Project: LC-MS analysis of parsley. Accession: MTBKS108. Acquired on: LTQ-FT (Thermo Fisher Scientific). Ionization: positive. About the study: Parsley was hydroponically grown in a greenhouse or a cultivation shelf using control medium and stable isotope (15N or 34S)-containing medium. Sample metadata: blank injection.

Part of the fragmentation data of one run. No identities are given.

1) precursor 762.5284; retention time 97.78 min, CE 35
1. 427.3204|321
2. 492.2627|398
3. 503.4608|321
4. 507.2363|332
5. 533.9294|454
6. 550.0850|332
7. 573.7856|416
8. 598.4625|415
9. 632.5244|408
10. 638.7263|708
11. 662.2777|600
12. 676.1799|401
13. 688.0893|406
14. 702.0793|364
15. 702.7850|653
16. 717.5077|561
17. 726.9726|409
18. 744.2664|1000

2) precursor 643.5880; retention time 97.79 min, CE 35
1. 266.8561|282
2. 352.3954|228
3. 356.2155|241
4. 365.2236|218
5. 406.4500|233
6. 427.5132|250
7. 447.3436|199
8. 475.1783|209
9. 538.9374|481
10. 557.1464|324
11. 560.1729|251
12. 586.7318|403
13. 590.5628|239
14. 599.5466|361
15. 608.9536|744
16. 609.5828|297
17. 626.3883|586
18. 627.3867|1000

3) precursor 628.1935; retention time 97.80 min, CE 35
1. 251.1217|252
2. 254.7557|269
3. 269.2188|271
4. 370.9980|649
5. 390.3240|298
6. 446.5402|457
7. 495.3718|256
8. 497.4583|280
9. 515.5447|254
10. 523.6354|339
11. 542.3974|244
12. 546.3702|343
13. 550.2357|304
14. 567.4375|462
15. 569.3755|370
16. 597.0795|232
17. 609.4999|1000
18. 610.2347|565

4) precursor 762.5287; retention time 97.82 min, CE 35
1. 223.1790|177
2. 332.1338|406
3. 372.4351|193
4. 436.1538|220
5. 445.2097|176
6. 448.2705|182
7. 509.1508|167
8. 515.4100|183
9. 604.7156|227
10. 636.6645|190
11. 651.9897|145
12. 699.4921|196
13. 702.3499|1000
14. 703.5543|236
15. 726.6529|301
16. 732.9577|362
17. 743.8600|588
18. 744.5680|446

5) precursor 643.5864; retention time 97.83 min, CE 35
1. 429.1658|342
2. 443.4259|280
3. 457.2347|344
4. 459.3684|367
5. 491.6649|220
6. 503.5732|209
7. 514.5940|397
8. 556.0145|370
9. 557.5523|233
10. 563.3915|225
11. 576.8994|308
12. 581.3525|315
13. 584.5673|214
14. 591.2516|236
15. 601.4670|273
16. 603.6420|205
17. 626.5549|1000
18. 627.3649|467

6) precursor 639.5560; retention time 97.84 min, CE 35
1. 218.9277|87
2. 283.0189|137
3. 371.2874|252
4. 373.4557|116
5. 387.0723|173
6. 389.2670|990
7. 405.8674|110
8. 407.3026|312
9. 421.4238|178
10. 491.0998|95
11. 533.4177|85
12. 565.3830|116
13. 577.2350|107
14. 579.3937|222
15. 580.9307|91
16. 603.2296|94
17. 611.4794|273
18. 621.4327|1000

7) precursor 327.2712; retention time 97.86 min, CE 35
1. 111.0239|21
2. 123.0598|22
3. 128.8718|22
4. 154.9995|24
5. 171.8573|27
6. 214.0834|44
7. 227.1956|30
8. 228.1213|46
9. 249.3105|28
10. 282.2823|65
11. 292.2739|33
12. 300.1703|30
13. 310.1528|1000
14. 311.0695|36

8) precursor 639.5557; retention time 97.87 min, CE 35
1. 311.2595|76
2. 351.3850|106
3. 365.0936|104
4. 369.1164|221
5. 371.3234|141
6. 387.4493|229
7. 389.2256|672
8. 393.2787|113
9. 406.9081|332
10. 453.4292|83
11. 467.2991|112
12. 493.4200|106
13. 509.5749|135
14. 565.5977|93
15. 579.4337|281
16. 607.3666|103
17. 611.5117|196
18. 621.3979|1000

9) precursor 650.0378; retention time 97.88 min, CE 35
1. 311.1437|155
2. 349.3084|172
3. 417.3617|157
4. 435.4558|199
5. 463.3145|186
6. 475.4417|290
7. 517.3376|152
8. 561.3956|337
9. 563.6902|172
10. 575.6406|366
11. 587.2080|263
12. 589.4208|443
13. 593.2205|372
14. 603.4385|203
15. 613.7225|191
16. 614.5947|196
17. 631.3127|1000
18. 632.3354|548

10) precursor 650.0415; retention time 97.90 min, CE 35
1. 377.3856|143
2. 407.2589|100
3. 445.4047|104
4. 461.4150|95
5. 475.3598|244
6. 489.4662|93
7. 491.3552|229
8. 536.3692|96
9. 559.6077|127
10. 561.3082|172
11. 575.4373|179
12. 589.4247|336
13. 591.5657|258
14. 593.3344|245
15. 603.0618|101
16. 613.6337|102
17. 631.4289|1000
18. 632.3831|372

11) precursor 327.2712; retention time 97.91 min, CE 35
1. 97.0832|21
2. 111.0437|31
3. 129.0542|21
4. 130.0302|38
5. 142.8953|49
6. 155.0072|33
7. 157.1004|32
8. 170.0580|23
9. 200.0381|24
10. 213.1454|47
11. 214.1110|33
12. 227.0369|24
13. 249.2239|26
14. 282.1089|47
15. 292.3027|64
16. 297.0797|24
17. 310.1881|1000
18. 311.0766|28

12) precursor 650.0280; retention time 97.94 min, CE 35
1. 413.2442|146
2. 475.2332|158
3. 478.2852|167
4. 517.3343|171
5. 519.2947|281
6. 520.3925|194
7. 535.2809|291
8. 558.8312|191
9. 575.3443|371
10. 587.6897|151
11. 589.3694|352
12. 591.3232|338
13. 593.2298|287
14. 613.0561|223
15. 613.8032|167
16. 618.3433|226
17. 631.3720|1000
18. 632.4051|452

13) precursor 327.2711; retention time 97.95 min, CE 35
1. 128.9620|33
2. 130.0422|30
3. 142.9623|23
4. 144.0141|29
5. 156.0911|31
6. 156.9516|21
7. 200.1540|22
8. 213.2027|26
9. 214.1239|63
10. 228.0654|67
11. 241.8665|24
12. 249.1255|52
13. 250.1795|60
14. 282.1991|67
15. 292.2375|47
16. 297.0491|44
17. 310.1598|1000
18. 310.8770|45

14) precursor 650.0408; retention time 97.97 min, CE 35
1. 237.1396|144
2. 379.2707|137
3. 387.3029|139
4. 405.3115|126
5. 517.4062|208
6. 534.4962|151
7. 535.5454|218
8. 561.4942|218
9. 575.3665|135
10. 589.4604|401
11. 590.2184|171
12. 591.3232|344
13. 593.3999|240
14. 594.4182|198
15. 603.6523|234
16. 604.7397|127
17. 631.4243|1000
18. 632.5469|488

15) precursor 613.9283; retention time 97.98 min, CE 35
1. 255.0820|183
2. 279.1667|218
3. 349.0610|209
4. 367.0190|409
5. 411.2140|220
6. 439.0893|189
7. 441.2477|394
8. 465.2161|176
9. 481.3677|207
10. 483.2781|246
11. 539.5186|179
12. 553.7828|319
13. 555.1500|226
14. 577.5269|449
15. 578.3538|243
16. 594.5841|181
17. 595.2211|1000
18. 596.5142|609

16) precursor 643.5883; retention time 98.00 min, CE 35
1. 296.1777|203
2. 311.0862|193
3. 325.0858|212
4. 339.2946|241
5. 351.0849|206
6. 369.2319|152
7. 379.0865|211
8. 381.1636|202
9. 418.3657|174
10. 457.2156|284
11. 495.2922|279
12. 497.0926|472
13. 583.2145|328
14. 585.2741|379
15. 607.6137|159
16. 611.7195|183
17. 625.4727|1000
18. 626.3073|370

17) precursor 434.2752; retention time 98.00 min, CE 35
1. 167.1514|74
2. 202.8551|45
3. 246.2184|41
4. 273.8936|67
5. 328.9416|45
6. 332.3311|59
7. 332.9433|55
8. 338.6848|70
9. 340.0076|106
10. 344.7484|43
11. 354.4275|57
12. 375.1638|231
13. 376.3001|185
14. 385.2784|37
15. 393.2200|49
16. 398.1408|130
17. 403.0862|1000
18. 417.3383|141

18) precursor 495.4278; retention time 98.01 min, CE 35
1. 277.2714|296
2. 291.1370|233
3. 295.0894|280
4. 307.1893|263
5. 351.3780|267
6. 365.3566|174
7. 383.4255|198
8. 397.2746|187
9. 407.0192|255
10. 421.0207|195
11. 433.3976|228
12. 435.3300|578
13. 437.3059|524
14. 439.3304|606
15. 449.2746|229
16. 459.3468|354
17. 465.5234|198
18. 477.3882|1000

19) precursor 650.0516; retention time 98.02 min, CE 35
1. 239.2032|215
2. 380.3431|122
3. 397.3139|128
4. 403.3452|135
5. 435.3204|178
6. 475.4654|132
7. 489.1162|148
8. 491.3939|151
9. 519.1347|124
10. 521.6326|134
11. 561.5237|243
12. 588.9909|262
13. 589.6012|758
14. 591.4467|279
15. 593.1410|456
16. 603.4622|133
17. 631.3412|1000
18. 632.4348|399

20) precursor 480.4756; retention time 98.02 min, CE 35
1. 157.0708|125
2. 193.0942|181
3. 322.9998|273
4. 335.1905|121
5. 347.3715|227
6. 349.0516|317
7. 357.2876|123
8. 366.4444|295
9. 379.2627|169
10. 392.3907|249
11. 406.3260|184
12. 408.3257|166
13. 419.2242|182
14. 422.8123|494
15. 434.1001|149
16. 444.0498|207
17. 462.3235|723
18. 463.1702|1000

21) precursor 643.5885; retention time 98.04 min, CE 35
1. 354.8729|387
2. 372.1069|238
3. 379.4683|273
4. 389.3275|177
5. 439.3009|275
6. 453.3345|266
7. 497.3953|198
8. 499.3127|229
9. 555.4001|331
10. 569.4487|177
11. 581.6524|238
12. 585.3736|184
13. 595.1506|196
14. 597.8505|255
15. 607.1140|471
16. 607.8021|479
17. 625.5764|1000
18. 626.6310|276

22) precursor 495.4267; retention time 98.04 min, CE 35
1. 221.0284|136
2. 251.2748|258
3. 295.1262|161
4. 321.2665|315
5. 323.2937|424
6. 341.3207|171
7. 363.3423|192
8. 365.3996|157
9. 375.2911|146
10. 377.3080|134
11. 407.3693|354
12. 421.2650|230
13. 435.1398|708
14. 437.1971|363
15. 438.5350|144
16. 439.2238|423
17. 451.3144|168
18. 477.3136|1000

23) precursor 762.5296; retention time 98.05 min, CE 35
1. 263.1935|196
2. 311.1247|315
3. 365.3920|497
4. 395.1645|229
5. 461.8134|295
6. 475.1886|350
7. 494.1833|276
8. 501.3120|535
9. 503.4474|323
10. 505.4244|242
11. 577.3174|587
12. 675.5807|306
13. 689.4041|310
14. 703.5165|1000
15. 705.5982|205
16. 731.3655|233
17. 744.9607|379
18. 745.8697|345

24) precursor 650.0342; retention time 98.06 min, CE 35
1. 327.1697|164
2. 351.1815|262
3. 387.1310|145
4. 419.3674|129
5. 461.7031|163
6. 491.2720|258
7. 497.3588|187
8. 533.5176|193
9. 561.6577|232
10. 575.4100|275
11. 589.5646|334
12. 591.6091|353
13. 593.2065|321
14. 594.3560|157
15. 603.4453|151
16. 614.0366|141
17. 631.2297|1000
18. 632.1905|646

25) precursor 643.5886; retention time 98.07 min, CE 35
1. 219.0870|111
2. 334.1463|108
3. 343.1804|183
4. 379.1926|110
5. 421.2044|106
6. 423.1400|117
7. 469.3972|136
8. 483.2227|138
9. 497.3879|136
10. 513.4318|139
11. 555.1799|214
12. 559.5182|113
13. 583.3310|226
14. 585.7874|173
15. 599.5897|184
16. 607.3622|191
17. 607.9885|162
18. 625.4731|1000

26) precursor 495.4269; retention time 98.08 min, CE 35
1. 251.2079|142
2. 294.9733|157
3. 337.2851|290
4. 351.3982|194
5. 363.1890|254
6. 365.4158|294
7. 375.2964|178
8. 381.0715|171
9. 393.3476|181
10. 407.2274|380
11. 421.4743|196
12. 433.3989|152
13. 435.3273|933
14. 437.1748|481
15. 439.3360|654
16. 441.5251|143
17. 459.4070|148
18. 477.3933|1000

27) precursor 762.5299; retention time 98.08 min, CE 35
1. 267.0723|135
2. 335.2164|210
3. 353.2647|129
4. 369.0892|312
5. 431.1601|172
6. 461.3113|155
7. 567.8855|172
8. 573.5703|288
9. 575.6041|178
10. 591.6718|335
11. 605.7758|127
12. 617.4088|140
13. 675.4355|156
14. 703.7051|352
15. 705.5477|337
16. 712.4116|129
17. 731.1928|159
18. 745.3588|1000

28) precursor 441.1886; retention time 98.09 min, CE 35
1. 181.0167|187
2. 197.0802|160
3. 237.2190|110
4. 282.9337|181
5. 293.0906|125
6. 309.1777|166
7. 310.9771|140
8. 323.2798|113
9. 352.8859|120
10. 367.0922|185
11. 367.8806|482
12. 369.2094|115
13. 381.1217|291
14. 397.4300|139
15. 405.0486|162
16. 413.0844|119
17. 423.2646|1000
18. 423.9073|115

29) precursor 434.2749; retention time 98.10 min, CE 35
1. 171.0245|63
2. 173.1128|30
3. 188.9972|30
4. 215.1587|35
5. 310.8060|34
6. 346.3552|74
7. 371.1297|49
8. 372.4341|32
9. 374.3016|145
10. 375.3688|132
11. 376.4209|145
12. 382.6750|34
13. 388.4562|37
14. 391.2492|76
15. 398.2070|87
16. 399.2707|124
17. 402.9543|1000
18. 411.8361|99

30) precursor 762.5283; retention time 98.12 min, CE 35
1. 339.3253|165
2. 365.1106|302
3. 385.2690|187
4. 403.1878|292
5. 529.7139|180
6. 559.2371|259
7. 560.6905|156
8. 589.6058|329
9. 591.3622|310
10. 597.5256|177
11. 609.5508|146
12. 675.8000|161
13. 689.5881|271
14. 701.1965|146
15. 703.3134|436
16. 717.6974|375
17. 727.2763|455
18. 745.4689|1000

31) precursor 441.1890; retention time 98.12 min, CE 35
1. 181.1091|173
2. 208.9960|141
3. 226.1797|226
4. 239.0221|139
5. 252.8055|120
6. 281.2939|108
7. 297.3201|150
8. 309.3276|247
9. 335.1289|123
10. 353.1912|185
11. 367.9229|969
12. 379.3316|106
13. 381.1338|167
14. 382.2851|159
15. 383.2019|275
16. 385.8095|128
17. 422.2849|254
18. 423.0988|1000

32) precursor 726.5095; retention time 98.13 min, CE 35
1. 240.9905|160
2. 255.9873|146
3. 343.2471|200
4. 501.5496|260
5. 517.0942|110
6. 577.5087|268
7. 597.3843|551
8. 650.9289|126
9. 655.9791|174
10. 658.8123|116
11. 664.0633|116
12. 665.6942|140
13. 666.5533|346
14. 678.5793|106
15. 690.2943|196
16. 691.4039|223
17. 708.3716|1000
18. 709.2325|677

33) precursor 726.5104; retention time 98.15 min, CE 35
1. 295.3580|175
2. 322.3994|152
3. 390.1547|192
4. 499.2044|166
5. 539.5159|179
6. 554.7538|231
7. 596.5294|259
8. 597.5958|915
9. 638.8594|366
10. 647.3591|314
11. 649.5637|222
12. 665.9272|178
13. 666.5560|260
14. 673.1484|246
15. 695.1799|216
16. 707.7177|208
17. 708.6902|1000
18. 709.5367|467

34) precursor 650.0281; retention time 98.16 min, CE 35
1. 403.2067|97
2. 427.0388|113
3. 501.5701|110
4. 517.3071|198
5. 519.3890|212
6. 535.4601|116
7. 537.5172|111
8. 561.5369|93
9. 575.2557|232
10. 587.4872|143
11. 589.5247|433
12. 591.3522|108
13. 593.4358|104
14. 605.1556|106
15. 613.4163|234
16. 614.4442|121
17. 631.5184|1000
18. 632.6254|336

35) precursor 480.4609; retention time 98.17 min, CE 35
1. 249.1328|131
2. 250.2609|139
3. 265.2525|172
4. 303.3542|170
5. 306.9193|170
6. 308.2270|129
7. 323.2824|198
8. 353.2403|213
9. 379.2644|129
10. 392.4059|302
11. 406.1149|211
12. 420.2275|164
13. 422.3529|372
14. 423.5199|221
15. 434.2097|230
16. 445.1483|218
17. 462.3895|1000
18. 463.4080|502

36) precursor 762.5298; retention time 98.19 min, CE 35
1. 338.3548|310
2. 437.2369|377
3. 457.4375|195
4. 461.1908|362
5. 478.2394|178
6. 558.2066|217
7. 599.2808|182
8. 615.9397|316
9. 630.4871|228
10. 688.5613|231
11. 695.3623|211
12. 699.9940|181
13. 702.6749|1000
14. 716.2823|611
15. 743.8448|857
16. 744.8282|213
17. 745.4670|197
18. 746.4834|205

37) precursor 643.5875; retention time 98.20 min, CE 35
1. 305.1148|180
2. 311.0451|185
3. 325.2579|160
4. 335.1820|129
5. 441.4794|129
6. 459.3350|149
7. 486.7078|157
8. 525.0159|158
9. 570.8139|137
10. 577.2343|173
11. 581.3055|156
12. 590.9804|257
13. 598.0101|185
14. 608.7110|392
15. 609.4388|523
16. 612.4484|176
17. 626.3948|1000
18. 627.2369|720

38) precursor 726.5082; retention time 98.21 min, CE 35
1. 227.2206|133
2. 238.2888|209
3. 244.9124|160
4. 335.3844|195
5. 347.9191|153
6. 498.2820|132
7. 503.3819|132
8. 533.2149|137
9. 597.5381|1000
10. 630.0380|145
11. 631.7154|276
12. 641.4680|152
13. 659.4230|185
14. 691.4344|266
15. 695.3079|446
16. 707.3204|457
17. 708.1345|367
18. 709.1243|484

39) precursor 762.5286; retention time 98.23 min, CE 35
1. 246.2002|252
2. 384.9323|229
3. 476.4512|225
4. 481.5402|267
5. 512.4169|234
6. 570.4898|241
7. 573.3250|220
8. 586.8083|227
9. 604.4547|266
10. 615.4199|246
11. 688.4526|372
12. 702.7698|427
13. 708.7310|219
14. 716.6882|387
15. 718.0692|400
16. 727.9033|383
17. 743.7155|484
18. 744.5175|1000

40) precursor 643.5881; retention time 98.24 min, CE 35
1. 190.8943|157
2. 293.1774|139
3. 362.1978|179
4. 373.3173|339
5. 391.1708|353
6. 399.0997|222
7. 404.3164|170
8. 459.2971|614
9. 565.1786|153
10. 577.3363|126
11. 588.3148|133
12. 593.1503|137
13. 594.8561|168
14. 598.4432|150
15. 601.0134|139
16. 608.8422|1000
17. 626.4987|551
18. 627.4664|633

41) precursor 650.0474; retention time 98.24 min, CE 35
1. 251.2621|223
2. 357.2401|226
3. 395.3162|230
4. 417.2742|308
5. 420.4380|235
6. 431.0606|250
7. 531.4622|328
8. 561.3718|637
9. 589.4283|423
10. 590.4001|249
11. 593.4313|546
12. 600.5457|244
13. 604.4019|282
14. 605.4097|326
15. 613.7629|242
16. 614.5550|320
17. 631.3803|1000
18. 632.5884|497

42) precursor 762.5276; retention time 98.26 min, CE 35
1. 227.1799|145
2. 418.2456|135
3. 420.1934|176
4. 450.4380|141
5. 528.3971|213
6. 594.2675|207
7. 604.9688|201
8. 647.6694|169
9. 674.5983|261
10. 684.5174|140
11. 685.3173|181
12. 688.5554|182
13. 703.6808|280
14. 716.0351|376
15. 725.7805|247
16. 744.4837|1000
17. 745.2337|292
18. 746.4166|195

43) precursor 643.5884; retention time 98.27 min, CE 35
1. 194.9099|212
2. 235.1626|345
3. 276.3479|180
4. 339.2055|200
5. 363.2949|182
6. 391.3374|461
7. 521.3696|384
8. 557.4125|442
9. 569.3051|278
10. 573.5450|251
11. 591.3564|216
12. 598.3132|328
13. 599.0579|203
14. 601.8603|200
15. 608.9711|978
16. 621.2151|362
17. 626.4972|1000
18. 627.4351|651

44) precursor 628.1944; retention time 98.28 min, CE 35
1. 241.1989|174
2. 251.0927|208
3. 363.1411|167
4. 385.3338|207
5. 423.4957|184
6. 445.1528|180
7. 450.3450|180
8. 480.5797|201
9. 525.3016|169
10. 554.3030|153
11. 567.0840|284
12. 568.4736|604
13. 571.6205|166
14. 586.3273|389
15. 591.3583|193
16. 592.5167|216
17. 609.6039|594
18. 610.5815|1000

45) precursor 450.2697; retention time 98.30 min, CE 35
1. 168.8832|113
2. 178.9258|85
3. 220.8496|91
4. 252.7394|87
5. 274.8184|141
6. 304.9922|104
7. 315.0305|118
8. 348.1955|97
9. 351.0858|91
10. 375.2780|141
11. 392.2467|157
12. 399.2048|91
13. 404.4159|121
14. 408.2501|154
15. 414.2389|106
16. 415.2062|105
17. 419.1684|129
18. 432.3305|1000

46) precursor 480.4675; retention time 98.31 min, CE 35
1. 243.0455|188
2. 249.2696|123
3. 258.1499|109
4. 364.9494|106
5. 379.2391|183
6. 392.6563|140
7. 417.1133|122
8. 419.1596|218
9. 420.1697|404
10. 422.4188|346
11. 423.1643|169
12. 434.4566|169
13. 443.2007|154
14. 444.4502|120
15. 445.2812|125
16. 459.8788|131
17. 461.8922|153
18. 462.6611|1000

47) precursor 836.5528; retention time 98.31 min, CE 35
1. 313.3553|1000
2. 337.0917|149
3. 411.8223|115
4. 426.3082|111
5. 463.2770|117
6. 520.3343|113
7. 524.3238|138
8. 539.3278|762
9. 554.1298|116
10. 563.3109|349
11. 575.4398|667
12. 706.4271|154
13. 748.7548|179
14. 776.5032|148
15. 792.2498|149
16. 801.1868|275
17. 818.4813|207
18. 819.5246|240

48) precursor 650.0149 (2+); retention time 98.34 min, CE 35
1. 349.2888|178
2. 352.3610|159
3. 391.2396|165
4. 517.5596|167
5. 519.3411|312
6. 535.3495|187
7. 537.3935|162
8. 549.4919|224
9. 561.4102|181
10. 571.7240|143
11. 587.4957|197
12. 589.4684|832
13. 590.6276|260
14. 591.5883|267
15. 593.3175|205
16. 619.3115|207
17. 631.3717|1000
18. 632.4163|333

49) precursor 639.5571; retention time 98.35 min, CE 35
1. 283.3003|164
2. 307.3705|113
3. 371.2280|262
4. 387.1711|148
5. 389.3004|702
6. 395.2075|112
7. 406.8626|318
8. 425.2552|95
9. 435.2853|128
10. 453.1910|103
11. 509.1578|160
12. 551.3508|104
13. 579.5409|332
14. 581.3192|165
15. 595.3633|146
16. 611.5472|382
17. 621.4628|1000
18. 622.5710|193

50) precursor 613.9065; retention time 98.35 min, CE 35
1. 237.1752|297
2. 265.0872|277
3. 279.0777|312
4. 318.2822|379
5. 339.2568|250
6. 366.9662|354
7. 426.4529|269
8. 441.2714|232
9. 483.2342|313
10. 497.3344|251
11. 527.3343|284
12. 539.5700|327
13. 553.2070|384
14. 554.4250|305
15. 582.1642|227
16. 595.5698|1000
17. 596.4619|914
18. 597.3751|302

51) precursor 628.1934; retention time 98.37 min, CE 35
1. 251.1674|200
2. 314.1877|331
3. 371.1974|201
4. 433.0074|191
5. 437.3788|211
6. 470.2781|187
7. 498.2217|255
8. 507.0916|417
9. 525.3443|327
10. 539.2411|197
11. 553.1949|191
12. 567.1151|394
13. 569.1386|421
14. 591.5078|216
15. 592.4124|230
16. 609.4188|573
17. 610.5298|1000
18. 611.4620|371

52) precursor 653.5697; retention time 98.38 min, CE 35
1. 265.1686|154
2. 293.0498|114
3. 363.1939|189
4. 383.3962|665
5. 395.3870|120
6. 401.2453|129
7. 407.4303|115
8. 414.7776|130
9. 423.3387|139
10. 461.5016|139
11. 465.1551|114
12. 495.2103|124
13. 521.5854|118
14. 549.3264|157
15. 566.5237|147
16. 579.4279|148
17. 617.7204|113
18. 635.4876|1000

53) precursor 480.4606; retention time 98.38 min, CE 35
1. 179.1362|160
2. 222.1839|116
3. 271.1999|105
4. 279.2643|160
5. 319.3935|119
6. 335.2049|152
7. 336.1657|179
8. 364.9806|169
9. 385.3646|99
10. 388.2619|126
11. 405.8128|117
12. 420.2932|156
13. 421.3974|182
14. 423.3922|236
15. 424.3473|97
16. 431.1397|169
17. 462.3875|1000
18. 463.3676|547

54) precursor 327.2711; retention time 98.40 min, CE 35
1. 128.9315|20
2. 141.0851|24
3. 214.1344|49
4. 226.9094|25
5. 228.0845|30
6. 249.1804|30
7. 250.2705|72
8. 282.2663|238
9. 292.1201|33
10. 297.0858|40
11. 310.1854|1000
12. 311.2037|23

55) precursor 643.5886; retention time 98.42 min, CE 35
1. 207.1653|232
2. 208.9886|120
3. 325.1461|156
4. 362.2982|713
5. 363.2589|141
6. 453.3651|147
7. 455.2005|145
8. 457.5261|430
9. 513.4464|209
10. 555.1768|400
11. 569.3351|190
12. 590.4835|213
13. 597.3918|150
14. 599.3436|155
15. 607.7614|331
16. 608.4435|158
17. 625.3774|1000
18. 626.4175|276

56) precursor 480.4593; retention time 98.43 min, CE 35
1. 364.3252|155
2. 372.2215|153
3. 377.3772|152
4. 378.3600|245
5. 406.1464|268
6. 418.1310|243
7. 419.1024|312
8. 420.3527|488
9. 421.2454|223
10. 431.4553|282
11. 434.8091|159
12. 438.9880|246
13. 439.9056|168
14. 444.3475|308
15. 445.2744|169
16. 448.4065|169
17. 462.2382|1000
18. 463.5209|372

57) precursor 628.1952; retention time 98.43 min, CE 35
1. 195.0408|240
2. 354.9042|459
3. 393.4789|164
4. 410.3107|160
5. 434.3735|168
6. 461.2572|182
7. 469.3769|182
8. 515.7226|337
9. 539.5931|194
10. 553.4151|212
11. 566.6326|150
12. 569.3157|345
13. 571.3771|397
14. 575.3568|225
15. 587.2840|166
16. 593.2609|294
17. 609.6447|475
18. 610.4711|1000

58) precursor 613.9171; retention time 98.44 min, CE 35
1. 295.0283|434
2. 367.3541|573
3. 423.3481|349
4. 447.9761|374
5. 455.3046|362
6. 465.3380|348
7. 481.2133|453
8. 483.1873|1000
9. 512.3606|458
10. 539.4164|503
11. 553.4128|441
12. 565.3239|423
13. 569.3850|593
14. 577.2956|367
15. 579.5562|517
16. 583.3919|399
17. 595.5029|933
18. 596.3986|600

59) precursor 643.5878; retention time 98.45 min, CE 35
1. 303.3243|199
2. 321.3166|219
3. 362.2346|912
4. 389.3929|228
5. 397.1455|339
6. 437.3404|243
7. 452.9783|246
8. 455.2252|191
9. 457.3373|455
10. 496.8926|220
11. 499.1804|308
12. 585.2479|457
13. 607.8557|322
14. 611.2512|277
15. 613.5999|212
16. 620.7252|200
17. 625.4651|1000
18. 626.5053|301

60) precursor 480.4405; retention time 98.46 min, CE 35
1. 263.2649|442
2. 292.2396|227
3. 308.2802|314
4. 319.9853|301
5. 367.2871|347
6. 374.0000|261
7. 392.4358|428
8. 393.3551|351
9. 395.2732|255
10. 406.7992|483
11. 408.1780|345
12. 419.4069|232
13. 422.4690|229
14. 423.4193|288
15. 445.1942|354
16. 454.3892|295
17. 462.2956|1000
18. 463.1316|601

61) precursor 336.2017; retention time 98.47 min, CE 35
1. 114.9662|149
2. 121.0496|109
3. 123.0221|193
4. 142.8949|130
5. 167.9731|145
6. 243.1790|126
7. 251.2296|107
8. 260.2608|181
9. 260.9080|133
10. 261.9302|120
11. 268.9743|86
12. 275.1899|138
13. 278.3429|192
14. 299.7615|86
15. 300.8419|556
16. 309.1967|148
17. 318.3549|1000
18. 319.1125|751

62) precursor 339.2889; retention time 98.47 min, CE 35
1. 109.0230|35
2. 151.0828|107
3. 153.0178|26
4. 179.1604|23
5. 193.1898|38
6. 196.9602|42
7. 209.1217|26
8. 251.0887|42
9. 275.2223|53
10. 278.8500|26
11. 281.1499|55
12. 285.3425|58
13. 292.7702|26
14. 295.2252|22
15. 303.2195|124
16. 304.3185|61
17. 321.2231|1000
18. 322.2954|80

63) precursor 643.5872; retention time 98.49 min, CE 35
1. 355.1775|159
2. 362.4421|898
3. 429.0399|187
4. 443.1625|194
5. 447.3483|138
6. 457.5148|370
7. 465.4242|148
8. 511.5208|135
9. 513.2756|201
10. 541.3370|157
11. 553.4471|196
12. 555.3758|374
13. 568.9699|146
14. 583.2934|326
15. 597.1540|159
16. 599.3199|135
17. 608.2020|238
18. 625.2656|1000

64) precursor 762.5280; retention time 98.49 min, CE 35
1. 367.3770|872
2. 477.2952|427
3. 481.5811|278
4. 505.3720|296
5. 511.3570|229
6. 575.4545|1000
7. 589.2128|422
8. 641.5898|259
9. 661.5389|270
10. 673.5663|330
11. 675.4594|446
12. 689.4970|411
13. 697.7236|340
14. 703.5690|531
15. 717.2719|427
16. 719.4706|352
17. 744.8071|461
18. 745.4998|812

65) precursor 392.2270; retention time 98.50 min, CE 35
1. 149.0524|68
2. 152.0020|113
3. 156.8438|137
4. 249.2409|112
5. 273.1392|74
6. 274.8596|103
7. 276.2627|60
8. 304.3438|80
9. 315.0825|61
10. 320.9648|93
11. 328.7511|78
12. 331.0858|76
13. 332.3412|122
14. 333.9232|83
15. 356.9912|78
16. 374.2758|1000
17. 375.1943|229
18. 377.3823|165

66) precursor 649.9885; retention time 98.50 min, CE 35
1. 349.3561|125
2. 368.9883|100
3. 433.2850|96
4. 447.4328|92
5. 461.4067|153
6. 463.4564|94
7. 501.2786|83
8. 535.5687|131
9. 571.1078|90
10. 575.2674|109
11. 589.4875|174
12. 590.4442|140
13. 592.5991|165
14. 593.3146|104
15. 594.3178|97
16. 605.5016|90
17. 631.4457|1000
18. 632.1562|143

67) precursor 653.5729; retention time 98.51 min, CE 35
1. 215.0456|186
2. 303.1240|145
3. 333.2404|168
4. 351.1678|182
5. 363.1840|125
6. 365.2450|115
7. 383.3872|388
8. 389.3095|109
9. 393.3467|217
10. 401.3623|214
11. 453.0888|113
12. 465.4113|112
13. 525.3548|118
14. 539.4235|109
15. 565.4998|140
16. 593.2015|180
17. 634.9131|130
18. 635.5720|1000

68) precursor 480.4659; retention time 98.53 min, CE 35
1. 249.9140|174
2. 268.2263|97
3. 283.0175|128
4. 290.1289|91
5. 339.2751|105
6. 364.1481|104
7. 406.1271|203
8. 408.4237|88
9. 418.9039|171
10. 420.3519|293
11. 422.4198|159
12. 423.2391|203
13. 424.4205|87
14. 437.2384|92
15. 444.8084|241
16. 461.7737|116
17. 462.4134|1000
18. 463.3026|152

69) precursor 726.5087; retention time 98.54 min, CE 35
1. 393.3928|207
2. 432.3531|104
3. 498.4922|117
4. 517.4476|163
5. 566.3239|104
6. 568.5340|173
7. 597.5311|1000
8. 614.3073|105
9. 666.2640|280
10. 667.4032|201
11. 673.5737|218
12. 681.0080|206
13. 682.4540|213
14. 690.1330|187
15. 691.1475|252
16. 695.3824|115
17. 708.4273|659
18. 709.2535|304

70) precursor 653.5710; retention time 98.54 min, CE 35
1. 228.9950|151
2. 333.2036|156
3. 341.2367|221
4. 383.3564|540
5. 393.1330|186
6. 401.2369|194
7. 407.2919|191
8. 419.3819|176
9. 465.5290|170
10. 478.9318|175
11. 493.7535|172
12. 593.3909|242
13. 607.4773|200
14. 609.9268|170
15. 618.2177|258
16. 621.1927|154
17. 635.5027|1000
18. 636.3771|219

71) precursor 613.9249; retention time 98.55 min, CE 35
1. 239.1637|195
2. 253.0829|162
3. 255.1525|283
4. 307.2040|303
5. 308.3189|177
6. 339.0704|228
7. 353.3375|231
8. 367.2225|231
9. 411.0242|258
10. 441.3844|345
11. 526.8846|180
12. 550.1318|179
13. 553.4564|272
14. 577.6617|294
15. 581.6478|201
16. 595.1828|1000
17. 596.0367|384
18. 597.3547|190

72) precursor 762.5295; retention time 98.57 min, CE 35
1. 324.3174|335
2. 475.3760|298
3. 487.4080|451
4. 501.5566|348
5. 545.3447|592
6. 605.8371|331
7. 631.1277|332
8. 645.0571|276
9. 668.8198|306
10. 669.5861|275
11. 675.3885|392
12. 689.7031|847
13. 701.4215|399
14. 702.3987|416
15. 703.6769|797
16. 717.6033|342
17. 744.8322|435
18. 745.6998|1000

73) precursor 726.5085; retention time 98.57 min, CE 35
1. 299.2219|158
2. 310.9435|122
3. 482.1881|117
4. 496.4115|122
5. 533.1822|124
6. 541.6070|96
7. 566.3710|89
8. 597.4990|1000
9. 626.6335|95
10. 636.2645|89
11. 652.3166|195
12. 655.4550|100
13. 673.2722|142
14. 691.2972|225
15. 694.0930|162
16. 694.9141|101
17. 708.3747|829
18. 709.2010|553

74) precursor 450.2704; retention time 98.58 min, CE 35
1. 229.2431|63
2. 236.8763|87
3. 285.0868|125
4. 293.3039|100
5. 336.3813|93
6. 338.4116|63
7. 343.2303|187
8. 351.4361|143
9. 357.1595|205
10. 388.6948|132
11. 389.3999|64
12. 390.3723|196
13. 397.3091|63
14. 401.0862|188
15. 406.4468|168
16. 421.7496|74
17. 432.3724|1000
18. 433.2505|74
